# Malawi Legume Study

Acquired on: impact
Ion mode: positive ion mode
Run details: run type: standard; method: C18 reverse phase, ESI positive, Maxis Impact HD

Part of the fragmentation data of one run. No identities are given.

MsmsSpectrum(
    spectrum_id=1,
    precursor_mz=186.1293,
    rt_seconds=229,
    mz=[75.027,85.048,93.030,107.051,127.093,144.000,145.082,146.958,163.114,164.078,170.963,172.074,176.034,180.018,181.127,181.949,183.123,186.126],
    height=[30,5,10,16,11,6,7,6,100,6,7,8,6,7,46,12,7,20]
)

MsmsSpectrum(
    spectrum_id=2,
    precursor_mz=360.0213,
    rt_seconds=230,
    mz=[105.033,134.034,146.007,149.056,163.074,163.121,164.077,165.069,231.095,279.253,298.072,301.123,307.054,326.205,343.150,347.996,349.683,351.032],
    height=[21,3,3,6,100,3,12,3,4,3,3,5,3,3,3,4,3,5]
)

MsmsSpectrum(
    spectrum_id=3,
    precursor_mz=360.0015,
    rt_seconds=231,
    mz=[88.038,99.042,103.037,105.034,149.024,149.055,162.991,163.074,164.076,193.989,202.000,227.927,288.059,308.962,313.010,342.861,348.006,350.863],
    height=[2,3,3,11,3,5,5,100,16,3,5,2,3,3,3,3,3,3]
)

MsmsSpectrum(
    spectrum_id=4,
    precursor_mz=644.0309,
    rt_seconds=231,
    mz=[149.057,182.996,215.021,238.175,259.045,261.099,315.111,335.025,337.103,365.139,450.530,508.892,512.977,522.442,596.267,601.094,602.017,640.997],
    height=[100,32,58,32,37,32,46,33,83,43,50,37,36,40,47,49,62,51]
)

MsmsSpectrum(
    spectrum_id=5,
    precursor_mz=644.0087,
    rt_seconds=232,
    mz=[149.061,185.016,298.888,315.112,332.968,334.090,338.106,387.943,408.159,557.498,562.012,602.021,615.912,622.041,631.736,640.955,641.012,644.006],
    height=[36,9,8,19,6,10,8,7,7,7,7,14,7,8,8,8,21,100]
)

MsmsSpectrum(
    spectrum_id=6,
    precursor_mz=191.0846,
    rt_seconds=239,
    mz=[84.046,105.962,107.058,121.067,121.964,125.071,128.982,145.018,148.950,151.024,151.060,165.073,171.118,177.075,179.999,183.099,189.070,191.085],
    height=[14,6,6,7,19,9,7,10,6,7,7,13,8,7,16,13,21,100]
)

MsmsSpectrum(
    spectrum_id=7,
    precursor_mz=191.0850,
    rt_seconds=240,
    mz=[100.990,102.016,106.038,107.960,115.056,144.106,149.929,150.937,167.969,168.978,172.070,173.101,175.050,178.074,187.054,188.997,189.071,191.086],
    height=[8,10,7,11,7,8,8,7,9,11,7,8,7,7,8,6,25,100]
)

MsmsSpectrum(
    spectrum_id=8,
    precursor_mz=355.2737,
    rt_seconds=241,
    mz=[98.989,116.002,118.073,119.090,149.059,163.080,210.016,223.027,242.915,243.041,268.083,295.038,306.968,312.171,320.010,333.003,353.081,353.119],
    height=[58,55,72,77,83,70,64,51,51,53,55,53,76,51,51,51,100,72]
)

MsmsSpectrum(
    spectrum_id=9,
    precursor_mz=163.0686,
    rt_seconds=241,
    mz=[105.032,116.002,123.088,140.996,146.055,151.047],
    height=[100,14,6,7,7,10]
)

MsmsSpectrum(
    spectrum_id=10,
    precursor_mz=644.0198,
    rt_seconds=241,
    mz=[149.054,252.929,278.194,334.095,335.165,337.102,365.143,370.122,423.020,475.112,478.067,490.349,496.142,504.548,596.758,602.018,640.993,644.010],
    height=[6,7,5,14,6,20,24,6,6,8,5,7,8,6,6,7,13,100]
)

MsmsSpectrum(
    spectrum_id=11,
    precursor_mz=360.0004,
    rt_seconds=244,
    mz=[105.032,132.056,135.012,142.082,145.092,149.051,163.074,164.078,167.990,201.150,234.070,251.930,286.108,340.004,349.006,350.017,358.009,358.241],
    height=[19,5,5,5,4,8,100,21,4,5,5,6,5,5,5,5,7,6]
)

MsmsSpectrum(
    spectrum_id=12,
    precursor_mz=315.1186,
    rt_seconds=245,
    mz=[105.033,149.059,150.063],
    height=[12,100,11]
)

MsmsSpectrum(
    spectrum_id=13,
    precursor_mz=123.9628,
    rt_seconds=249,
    mz=[84.051,90.946,97.048,123.962],
    height=[67,78,64,100]
)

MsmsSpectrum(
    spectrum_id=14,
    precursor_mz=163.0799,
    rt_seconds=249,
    mz=[83.084,84.042,85.067,86.093,105.032,107.015,116.009,122.072,123.076,124.079,135.091,135.118,138.049,148.065,148.092,149.022],
    height=[11,14,23,19,100,17,26,16,13,21,20,14,14,11,14,14]
)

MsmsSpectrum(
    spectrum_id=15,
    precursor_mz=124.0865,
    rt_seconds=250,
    mz=[105.923,106.032,107.042,107.085,116.968,124.085],
    height=[7,8,7,6,8,100]
)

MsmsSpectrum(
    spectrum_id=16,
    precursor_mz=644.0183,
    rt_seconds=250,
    mz=[149.062,229.977,283.078,315.125,337.134,338.023,365.149,366.143,368.013,395.080,399.217,407.068,473.127,587.029,602.021,628.980,640.999,644.012],
    height=[11,5,4,4,4,5,4,5,4,4,4,6,4,5,10,4,5,100]
)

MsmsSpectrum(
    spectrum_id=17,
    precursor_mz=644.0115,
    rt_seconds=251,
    mz=[86.097,131.124,149.011,149.059,150.072,175.111,195.911,334.110,337.093,337.117,366.140,486.066,497.130,602.018,620.117,641.003,642.340,644.013],
    height=[7,8,7,37,8,7,9,13,14,8,12,7,8,9,7,17,7,100]
)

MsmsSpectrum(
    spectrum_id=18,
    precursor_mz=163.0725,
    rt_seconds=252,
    mz=[83.016,84.961,105.035,106.028,107.086,117.064,119.040,139.982,149.062,149.948,153.949,163.075],
    height=[7,4,34,8,6,6,10,10,8,5,7,100]
)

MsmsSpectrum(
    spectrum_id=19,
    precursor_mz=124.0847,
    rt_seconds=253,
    mz=[81.073,84.054,84.960,124.086],
    height=[8,7,5,100]
)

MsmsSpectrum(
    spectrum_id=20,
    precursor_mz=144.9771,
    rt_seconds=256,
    mz=[121.966,122.013,123.967,131.963],
    height=[100,4,4,11]
)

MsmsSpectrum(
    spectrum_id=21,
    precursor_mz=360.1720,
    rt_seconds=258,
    mz=[83.051,105.032,106.030,144.078,163.054,163.075,164.080,191.111,215.085,254.941,259.050,292.829,299.155,319.086,325.029,334.096,340.190,349.012],
    height=[4,19,4,10,5,100,5,6,4,4,4,4,6,5,5,5,5,4]
)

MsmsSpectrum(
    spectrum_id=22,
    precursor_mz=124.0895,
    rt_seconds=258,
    mz=[79.053,95.084,99.948,113.963,115.960,117.950,124.086],
    height=[4,6,3,4,4,5,100]
)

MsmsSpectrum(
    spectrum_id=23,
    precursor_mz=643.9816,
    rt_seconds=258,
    mz=[149.058,159.008,229.041,254.104,298.087,319.841,334.095,337.113,342.939,365.136,399.137,407.050,486.958,585.303,609.322,640.332,641.005,641.960],
    height=[95,48,64,46,46,68,79,70,46,55,62,57,48,52,100,48,50,70]
)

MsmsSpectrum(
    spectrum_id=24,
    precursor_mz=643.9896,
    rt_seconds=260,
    mz=[133.090,134.092,149.061,238.075,285.069,302.015,334.097,337.096,365.138,372.944,389.026,409.065,416.927,438.920,462.876,510.018,602.012,642.355],
    height=[59,33,59,54,33,34,38,100,56,48,38,32,38,34,33,38,41,34]
)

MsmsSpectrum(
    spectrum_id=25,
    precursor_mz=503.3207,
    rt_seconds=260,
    mz=[99.044,117.088,159.060,162.074,191.010,197.018,284.117,310.881,337.095,348.121,367.179,394.437,427.000,451.889,476.717,483.358,501.564,503.325],
    height=[8,8,12,9,10,13,9,8,11,25,10,10,10,10,10,10,13,100]
)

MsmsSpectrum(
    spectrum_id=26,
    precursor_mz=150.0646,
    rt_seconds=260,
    mz=[77.040,89.050,105.033,106.038,111.020,122.009,132.001,133.043,134.050,140.023,147.004,150.062],
    height=[11,5,100,9,9,4,5,4,7,6,5,59]
)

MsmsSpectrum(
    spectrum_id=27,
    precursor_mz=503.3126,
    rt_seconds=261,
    mz=[149.057,191.039,211.014,213.082,246.948,270.039,287.948,337.046,357.172,385.102,402.974,406.946,407.075,415.039,437.428,456.127,458.010,503.319],
    height=[17,10,9,9,8,10,10,9,9,11,9,9,9,11,9,11,8,100]
)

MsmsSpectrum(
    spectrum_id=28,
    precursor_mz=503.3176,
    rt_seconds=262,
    mz=[143.012,160.987,226.139,257.125,316.990,334.095,337.105,348.123,364.858,372.959,405.029,405.070,407.081,424.824,436.094,494.117,501.566,503.317],
    height=[9,9,9,10,10,11,13,20,10,11,14,11,9,9,9,11,9,100]
)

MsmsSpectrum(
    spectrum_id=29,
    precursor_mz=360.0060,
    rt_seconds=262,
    mz=[93.066,105.034,113.137,137.096,149.024,163.076,163.109,164.084,175.039,233.064,316.981,320.983,321.088,327.045,338.738,341.267,348.001,349.012],
    height=[5,15,6,5,5,100,5,10,4,4,4,6,5,6,5,5,4,5]
)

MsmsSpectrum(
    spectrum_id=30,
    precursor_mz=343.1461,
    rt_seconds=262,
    mz=[105.034,106.036,149.057,163.075,164.078,186.124,198.874,233.099,238.964,253.017,283.032,292.965],
    height=[23,3,4,100,11,3,2,2,2,2,3,2]
)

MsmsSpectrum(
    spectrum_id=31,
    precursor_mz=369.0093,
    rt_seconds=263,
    mz=[125.096,167.932,197.012,217.116,247.936,253.886,280.004,303.103,305.677,326.032,338.006,338.741,339.000,348.008,348.746,357.688,367.147,367.211],
    height=[32,37,46,28,100,33,29,39,33,31,55,37,52,37,33,37,87,46]
)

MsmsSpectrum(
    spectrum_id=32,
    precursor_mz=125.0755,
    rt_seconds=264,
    mz=[84.957,97.029,102.968,120.977],
    height=[100,23,26,26]
)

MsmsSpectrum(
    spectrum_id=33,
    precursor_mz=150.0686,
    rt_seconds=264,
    mz=[88.024,104.007,105.033,106.040,109.067,147.035],
    height=[7,5,100,9,5,11]
)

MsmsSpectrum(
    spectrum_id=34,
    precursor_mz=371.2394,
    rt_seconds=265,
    mz=[137.095,149.065,185.106,193.981,215.028,227.128,239.923,246.808,247.932,307.703,311.033,338.996,349.007,350.961,356.318,358.001,361.010,371.241],
    height=[19,26,23,18,19,24,21,21,58,18,18,27,19,20,20,18,33,100]
)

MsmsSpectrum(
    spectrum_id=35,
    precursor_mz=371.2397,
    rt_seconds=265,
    mz=[103.919,138.986,170.972,177.006,243.031,244.985,254.070,297.689,297.994,329.020,348.001,348.709,348.759,349.007,358.006,369.018,369.253,371.237],
    height=[8,7,6,7,7,7,9,7,7,7,12,7,6,7,11,15,7,100]
)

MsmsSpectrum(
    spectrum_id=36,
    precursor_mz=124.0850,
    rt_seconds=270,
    mz=[79.054,83.060,84.960,97.065,112.033,124.086],
    height=[3,4,4,3,3,100]
)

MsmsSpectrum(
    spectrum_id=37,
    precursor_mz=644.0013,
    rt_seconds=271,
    mz=[121.026,149.060,204.949,284.102,337.107,361.927,365.123,393.369,518.016,536.306,540.027,561.551,565.959,598.052,602.022,622.027,640.998,644.009],
    height=[7,13,6,5,17,5,8,5,5,6,5,7,5,6,12,5,9,100]
)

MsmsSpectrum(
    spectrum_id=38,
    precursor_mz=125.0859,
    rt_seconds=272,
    mz=[79.058,83.039,84.959,85.005],
    height=[18,29,100,30]
)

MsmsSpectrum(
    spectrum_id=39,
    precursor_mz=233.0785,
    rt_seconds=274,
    mz=[99.986,105.034,115.078,132.066,149.932,158.054,159.966,160.989,163.980,164.059,178.997,188.976,197.011,213.081,215.001,215.018,218.067,233.077],
    height=[7,19,10,5,5,6,6,6,4,5,5,6,5,5,5,4,12,100]
)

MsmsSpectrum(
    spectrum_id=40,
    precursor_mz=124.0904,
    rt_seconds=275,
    mz=[88.953,97.028,107.059,113.038,120.996,124.087],
    height=[5,4,4,5,8,100]
)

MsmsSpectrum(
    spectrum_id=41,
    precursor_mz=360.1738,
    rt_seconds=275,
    mz=[105.034,145.018,149.057,163.076,164.079,167.030,191.989,207.091,208.965,236.015,247.095,259.057,266.978,307.996,315.223,330.068,337.974,353.946],
    height=[12,5,5,100,15,6,6,5,5,5,8,5,6,8,5,7,7,6]
)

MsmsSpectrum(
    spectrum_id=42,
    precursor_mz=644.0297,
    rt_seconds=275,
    mz=[99.058,135.894,149.059,275.111,280.039,320.922,334.097,340.230,352.435,365.137,372.082,406.256,416.007,593.022,602.029,640.991,641.328,641.498],
    height=[73,75,67,67,69,57,96,63,78,63,63,61,63,69,90,75,71,100]
)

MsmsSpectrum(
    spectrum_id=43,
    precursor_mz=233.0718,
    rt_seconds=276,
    mz=[105.034,106.036,127.037,135.057,137.029,148.089,149.013,157.106,159.094,162.083,171.096,182.964,186.006,188.095,194.111,197.011,203.098,215.022],
    height=[100,59,36,39,42,35,35,61,25,43,32,35,30,32,33,84,28,33]
)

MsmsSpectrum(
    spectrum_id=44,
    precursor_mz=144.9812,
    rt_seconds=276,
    mz=[80.995,86.092,104.046,115.997,121.922,121.966,122.020,123.038,124.026,131.964,144.984],
    height=[2,3,3,2,3,100,12,2,2,5,24]
)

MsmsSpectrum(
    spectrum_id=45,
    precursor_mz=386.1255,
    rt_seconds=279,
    mz=[149.047,163.075,209.085,213.061,229.106,230.114,231.124,232.033,242.070,243.179,255.055,277.993,293.075,315.128,330.884,335.099,372.031,386.128],
    height=[14,13,10,10,24,29,41,12,13,14,10,10,11,10,10,10,11,100]
)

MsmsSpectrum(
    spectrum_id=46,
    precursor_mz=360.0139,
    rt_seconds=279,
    mz=[97.989,103.006,105.035,122.094,151.095,163.075,164.078,181.082,205.033,208.968,226.897,232.037,250.934,264.006,272.948,327.076,327.662,328.999],
    height=[5,5,16,5,6,100,14,5,6,5,5,5,6,7,5,7,5,5]
)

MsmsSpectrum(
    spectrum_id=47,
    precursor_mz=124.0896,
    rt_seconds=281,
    mz=[90.948,113.961,114.971,124.086],
    height=[5,4,3,100]
)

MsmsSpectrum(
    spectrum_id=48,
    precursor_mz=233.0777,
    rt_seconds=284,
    mz=[86.037,96.047,105.031,108.043,130.028,139.085,147.122,150.933,152.951,161.088,188.926,189.096,207.051,209.070,215.025,223.018,224.990,233.078],
    height=[7,5,9,5,5,7,6,4,4,4,5,5,6,11,7,4,4,100]
)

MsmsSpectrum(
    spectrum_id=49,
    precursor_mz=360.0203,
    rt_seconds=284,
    mz=[100.969,105.030,149.058,155.110,163.075,164.077,221.098,222.941,228.028,230.926,240.881,245.122,296.065,299.164,309.180,319.165,328.987,358.266],
    height=[2,10,5,3,100,16,3,3,3,2,3,3,3,4,2,3,3,3]
)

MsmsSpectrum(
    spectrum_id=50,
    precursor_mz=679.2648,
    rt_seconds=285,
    mz=[337.059,337.104,338.103,339.112,365.135,366.140,367.146],
    height=[4,44,13,3,100,14,3]
)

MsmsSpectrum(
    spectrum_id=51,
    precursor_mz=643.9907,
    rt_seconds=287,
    mz=[86.096,149.062,202.177,208.984,210.989,261.118,265.041,270.085,332.874,365.117,371.022,465.308,470.820,496.301,523.102,563.972,622.039,642.281],
    height=[29,100,43,26,28,34,26,26,33,33,26,34,23,33,24,27,31,26]
)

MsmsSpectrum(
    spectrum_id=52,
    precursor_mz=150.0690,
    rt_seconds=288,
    mz=[90.904,93.047,94.067,95.051,105.032,106.046,119.018,119.074,131.072,132.004,146.031],
    height=[6,5,8,13,100,12,8,7,6,5,8]
)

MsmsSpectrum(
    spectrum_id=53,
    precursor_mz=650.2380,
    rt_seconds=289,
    mz=[336.121,337.105,338.108,339.110],
    height=[26,100,16,2]
)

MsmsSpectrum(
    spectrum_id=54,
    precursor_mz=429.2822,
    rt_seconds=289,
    mz=[135.035,157.030,205.028,257.098,271.136,277.008,318.916,330.033,354.968,361.038,400.077,402.032,404.997,407.027,409.047,427.065,427.111,429.281],
    height=[6,6,6,7,10,6,6,8,6,6,6,6,7,6,6,6,15,100]
)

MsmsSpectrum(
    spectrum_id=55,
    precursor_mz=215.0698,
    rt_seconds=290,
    mz=[85.102,103.009,134.013,149.939,172.959,175.104,179.055,184.111,190.049,194.832,195.065,204.061,206.070,208.878,210.064,212.112,213.071,215.070],
    height=[5,5,5,13,7,5,5,35,13,7,5,40,6,5,5,9,20,100]
)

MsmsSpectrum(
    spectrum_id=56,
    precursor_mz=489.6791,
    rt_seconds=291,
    mz=[184.111,212.107,268.097,269.100,286.107,298.075,314.086,316.085,317.089,319.097,328.102,333.113,334.096,335.102,342.118,343.120,388.108,489.679],
    height=[10,9,52,9,3,9,8,19,3,5,22,19,23,4,60,7,7,100]
)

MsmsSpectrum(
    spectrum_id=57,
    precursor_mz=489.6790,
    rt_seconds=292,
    mz=[184.111,212.107,268.097,269.100,280.063,298.074,314.087,316.085,317.089,319.097,328.102,333.112,334.097,335.100,342.118,343.119,388.107,489.680],
    height=[7,9,48,8,3,7,9,18,3,4,21,19,20,3,64,7,5,100]
)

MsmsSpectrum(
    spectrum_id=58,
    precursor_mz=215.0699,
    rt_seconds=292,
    mz=[95.088,111.085,131.957,132.929,133.929,149.978,154.064,156.077,184.111,185.113,190.050,199.990,201.039,204.063,206.065,212.105,213.070,215.070],
    height=[13,9,7,8,7,7,7,10,39,20,20,8,9,37,16,47,22,100]
)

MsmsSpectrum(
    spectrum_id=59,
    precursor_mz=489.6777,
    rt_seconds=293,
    mz=[184.113,212.109,268.095,269.102,298.077,314.089,316.085,319.101,328.102,329.104,333.112,334.094,342.118,343.121,487.057,487.545,488.057,489.679],
    height=[11,6,45,9,9,15,19,10,35,7,13,22,70,7,11,6,6,100]
)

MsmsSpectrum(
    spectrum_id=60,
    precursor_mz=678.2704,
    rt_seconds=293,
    mz=[336.058,336.120,337.107,338.115,365.135,366.140,366.177,367.148],
    height=[3,100,33,7,67,12,3,2]
)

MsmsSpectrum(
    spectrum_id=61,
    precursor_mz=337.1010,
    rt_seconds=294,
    mz=[336.120,337.105],
    height=[71,100]
)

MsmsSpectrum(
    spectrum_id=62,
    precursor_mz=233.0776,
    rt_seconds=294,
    mz=[105.030,106.038,113.063,121.064,123.083,161.057,175.109,189.115,190.951,196.984,197.011,206.970,209.025,209.066,215.022,218.070,233.079],
    height=[7,4,3,5,4,3,4,6,3,4,9,5,5,3,18,11,100]
)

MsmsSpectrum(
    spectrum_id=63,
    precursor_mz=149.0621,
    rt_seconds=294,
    mz=[77.039,81.032,104.998,105.033,123.964,130.028,130.081,131.071,149.059],
    height=[1,1,1,23,1,1,1,1,100]
)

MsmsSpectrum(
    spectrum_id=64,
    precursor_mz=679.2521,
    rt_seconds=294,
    mz=[243.101,336.119,337.105,338.110,339.110,365.137,366.139,367.136],
    height=[3,75,62,9,3,100,24,4]
)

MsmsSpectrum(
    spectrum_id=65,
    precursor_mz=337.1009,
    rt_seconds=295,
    mz=[336.120,337.010,337.104],
    height=[33,1,100]
)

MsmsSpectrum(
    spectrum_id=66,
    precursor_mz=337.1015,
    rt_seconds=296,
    mz=[336.120,337.104],
    height=[29,100]
)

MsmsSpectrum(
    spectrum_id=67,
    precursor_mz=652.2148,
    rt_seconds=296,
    mz=[336.120,337.104,338.108,339.112],
    height=[38,100,22,4]
)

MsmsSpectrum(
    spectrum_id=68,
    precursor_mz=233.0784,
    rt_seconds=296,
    mz=[86.989,105.031,119.948,132.068,144.960,149.005,150.938,159.116,167.025,169.863,169.985,174.983,179.001,188.959,188.979,191.127,220.066,233.077],
    height=[7,13,4,4,5,6,4,4,6,6,5,7,8,6,5,6,4,100]
)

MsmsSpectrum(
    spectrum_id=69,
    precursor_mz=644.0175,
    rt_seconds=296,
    mz=[149.062,197.010,281.078,315.120,334.098,334.123,336.117,351.031,365.139,406.282,428.983,442.038,554.672,559.793,559.988,602.022,641.010,644.015],
    height=[9,16,10,10,10,11,37,8,15,12,10,11,12,8,9,9,18,100]
)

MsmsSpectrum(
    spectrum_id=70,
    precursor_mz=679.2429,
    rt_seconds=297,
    mz=[336.121,337.104,338.106,365.092,365.135,366.137,367.141],
    height=[18,63,13,5,100,31,6]
)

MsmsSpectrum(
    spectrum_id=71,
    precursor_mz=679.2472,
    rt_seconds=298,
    mz=[336.118,337.105,338.110,365.136,366.139,367.144],
    height=[8,55,15,100,28,4]
)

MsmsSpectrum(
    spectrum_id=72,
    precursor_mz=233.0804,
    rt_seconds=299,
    mz=[102.968,105.035,130.031,132.978,133.099,136.066,158.993,163.074,165.995,169.951,179.002,193.937,197.011,199.107,209.066,218.077,230.066,233.077],
    height=[7,12,6,6,7,6,7,6,7,6,10,11,17,9,17,8,7,100]
)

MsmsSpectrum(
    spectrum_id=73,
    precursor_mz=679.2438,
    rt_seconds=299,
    mz=[336.121,337.104,338.109,365.136,366.142,367.139],
    height=[5,56,10,100,20,4]
)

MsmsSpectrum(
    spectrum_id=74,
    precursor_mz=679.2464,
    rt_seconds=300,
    mz=[336.119,337.104,338.108,365.136,366.088,366.138,367.146],
    height=[3,54,14,100,2,23,5]
)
